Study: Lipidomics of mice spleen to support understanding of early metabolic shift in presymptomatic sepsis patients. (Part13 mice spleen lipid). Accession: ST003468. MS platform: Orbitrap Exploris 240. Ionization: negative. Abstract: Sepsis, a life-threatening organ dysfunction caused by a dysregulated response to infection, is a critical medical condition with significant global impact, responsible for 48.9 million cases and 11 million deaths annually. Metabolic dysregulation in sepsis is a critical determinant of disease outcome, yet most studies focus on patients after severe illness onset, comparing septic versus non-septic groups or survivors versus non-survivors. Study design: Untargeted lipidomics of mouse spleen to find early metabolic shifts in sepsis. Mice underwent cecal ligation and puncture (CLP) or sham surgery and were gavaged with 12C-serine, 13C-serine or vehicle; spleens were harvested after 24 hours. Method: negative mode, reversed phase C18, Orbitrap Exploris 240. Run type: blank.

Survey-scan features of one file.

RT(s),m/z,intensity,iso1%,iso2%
229,872.046,1.9e5,61,-
229,846.011,1.2e6,54,59
229,726.122,1.1e6,60,25
229,754.075,9.5e5,68,48
229,844.014,9.0e5,54,-
229,734.018,8.6e5,51,94
229,831.044,5.9e5,-,-
229,816.070,3.7e5,-,-
229,738.014,3.3e5,56,27
229,807.044,2.8e5,-,-
229,843.146,2.4e5,-,-
229,863.074,1.1e5,-,-
233,797.045,1.3e5,57,-
233,772.043,1.2e5,72,-
235,721.128,4.7e5,-,-
235,748.146,3.4e5,64,49
235,793.985,2.0e5,48,90
235,804.013,2.0e5,74,78
235,667.141,1.1e5,-,-
235,723.123,4.8e5,50,-
235,722.126,3.7e5,-,-
235,505.051,2.4e5,39,27
235,935.108,1.5e5,69,53
235,641.107,1.2e5,57,47
235,685.151,1.2e5,-,-
236,493.242,3.0e5,-,-
236,299.002,2.5e5,-,-
236,821.116,1.5e5,65,62
236,504.135,1.1e5,34,-
237,297.047,4.8e5,-,-
237,210.950,4.7e5,-,-
237,209.834,2.2e5,-,-
237,220.814,2.2e5,-,-
237,447.064,1.8e5,-,-
237,705.097,1.3e5,67,76
237,298.047,1.2e5,-,-
237,205.840,6.0e5,-,-
237,207.837,5.6e5,-,-
237,256.955,4.5e5,-,-
237,217.866,2.8e5,-,-
